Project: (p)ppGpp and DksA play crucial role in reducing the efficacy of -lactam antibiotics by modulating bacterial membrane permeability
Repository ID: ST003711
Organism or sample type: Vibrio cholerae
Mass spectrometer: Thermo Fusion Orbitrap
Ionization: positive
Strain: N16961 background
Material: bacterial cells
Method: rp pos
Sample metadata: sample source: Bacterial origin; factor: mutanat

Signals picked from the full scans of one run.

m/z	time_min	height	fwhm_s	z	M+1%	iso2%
234.9516	3.11	4.2e3	18	-	-	-
95.0857	3.14	4.0e4	406	1	9	-
130.9651	3.14	1.5e4	7	-	-	-
151.0754	3.14	1.4e4	175	-	-	-
375.1877	3.14	8.8e3	12	-	-	-
79.0544	3.14	7.3e3	87	-	-	-
320.2878	3.14	4.4e3	21	-	-	-
220.0638	3.17	3.7e4	11	-	-	-
313.1143	3.17	6.7e3	12	-	-	-
280.0968	3.17	4.1e3	62	-	-	-
136.1203	3.17	3.8e3	37	-	-	-
180.1019	3.17	3.0e3	11	-	-	-
721.2636	3.20	1.1e4	19	-	-	-
141.0910	3.20	1.1e4	12	-	-	-
203.1431	3.20	5.2e3	43	-	-	-
193.1222	3.20	4.9e3	62	-	-	-
205.1223	3.20	4.5e3	43	-	-	-
176.9844	3.20	3.4e3	16	-	-	-
302.1720	3.20	3.4e3	50	-	-	-
173.0805	3.20	3.4e3	30	-	-	-
248.9674	3.23	8.3e3	76	-	-	-
215.2006	3.23	5.5e3	154	-	-	-
83.0493	3.23	5.0e3	94	-	-	-
404.1269	3.23	4.3e3	16	-	-	-
107.9505	3.23	3.6e3	18	-	-	-
159.0652	3.23	3.6e3	23	-	-	-
165.0910	3.26	3.9e4	35	-	-	-
193.1587	3.26	2.7e4	220	-	-	-
111.0234	3.26	2.4e4	182	-	-	-
197.1900	3.26	8.6e3	96	-	-	-
227.1642	3.26	4.2e3	41	-	-	-
103.0391	3.26	3.9e3	25	-	-	-
239.1489	3.26	2.9e3	19	-	-	-
127.0503	3.29	2.4e4	9	-	-	-
171.1744	3.29	1.0e4	193	-	-	-
165.1638	3.29	5.7e3	51	-	-	-
279.2724	3.29	4.9e3	21	-	-	-
266.9780	3.29	4.5e3	9	-	-	-
100.1122	3.29	4.2e3	39	-	-	-
297.2789	3.29	4.2e3	89	-	-	-
112.0758	3.29	2.9e3	14	-	-	-
215.1391	3.32	3.0e4	11	-	-	-
227.9383	3.32	8.9e3	80	-	-	-
80.9480	3.32	5.0e3	53	-	-	-
214.0897	3.32	5.0e3	177	-	-	-
193.0288	3.32	4.4e3	34	-	-	-
100.0394	3.32	3.6e3	18	-	-	-
245.9489	3.32	3.4e3	34	-	-	-
198.9849	3.35	2.1e4	83	-	-	-
183.1744	3.35	1.3e4	365	-	-	-
427.3783	3.35	1.1e4	521	-	-	-
159.1380	3.35	1.0e4	198	-	-	-
155.1342	3.35	4.5e3	23	-	-	-
241.9540	3.35	4.4e3	12	-	-	-
177.9924	3.35	4.3e3	97	-	-	-
113.0190	3.35	4.2e3	41	-	-	-
175.1482	3.35	4.0e3	41	-	-	-
201.1122	3.35	3.7e3	35	-	-	-
206.1985	3.35	3.2e3	21	-	-	-
276.1555	3.38	2.3e4	9	-	-	-
169.0472	3.38	1.6e4	7	-	-	-
129.0546	3.38	1.0e4	11	-	-	-
141.0910	3.38	9.8e3	12	-	-	-
356.0691	3.38	9.2e3	115	-	-	-
318.1662	3.38	7.9e3	7	-	-	-
374.1032	3.38	7.8e3	105	-	-	-
171.1015	3.38	5.8e3	18	-	-	-
165.1274	3.38	5.0e3	172	-	-	-
179.1061	3.38	4.9e3	11	-	-	-
159.1129	3.38	4.7e3	21	-	-	-
155.0703	3.38	4.5e3	66	-	-	-
70.0653	3.38	3.3e3	12	-	-	-
141.0547	3.38	2.9e3	21	-	-	-
233.1496	3.41	1.2e4	7	-	-	-
303.1663	3.41	5.6e3	16	-	-	-
159.9692	3.41	5.6e3	126	-	-	-
175.1329	3.41	5.1e3	41	-	-	-
189.0006	3.41	5.0e3	60	-	-	-
237.1849	3.41	4.5e3	42	-	-	-
169.0859	3.41	4.5e3	64	-	-	-
138.0550	3.41	4.2e3	14	-	-	-
161.9696	3.41	3.8e3	57	-	-	-
292.2200	3.41	3.2e3	30	-	-	-
375.1876	3.44	7.3e3	7	-	-	-
240.1651	3.44	5.9e3	78	-	-	-
213.1486	3.44	5.7e3	58	-	-	-
139.1393	3.44	5.4e3	94	-	-	-
313.2140	3.44	5.0e3	58	-	-	-
177.0070	3.44	3.6e3	9	-	-	-
189.1639	3.44	3.2e3	21	-	-	-
175.0965	3.44	3.1e3	16	-	-	-
77.0599	3.47	9.5e3	81	-	-	-
288.2031	3.47	6.5e3	7	-	-	-
115.0386	3.47	5.0e3	18	-	-	-
594.1582	3.47	4.5e3	25	-	-	-
341.2664	3.47	3.5e3	18	-	-	-
218.1833	3.47	3.4e3	32	-	-	-
306.0809	3.50	3.4e4	9	-	-	-
333.1770	3.50	1.7e4	9	-	-	-
334.1610	3.50	1.2e4	7	-	-	-
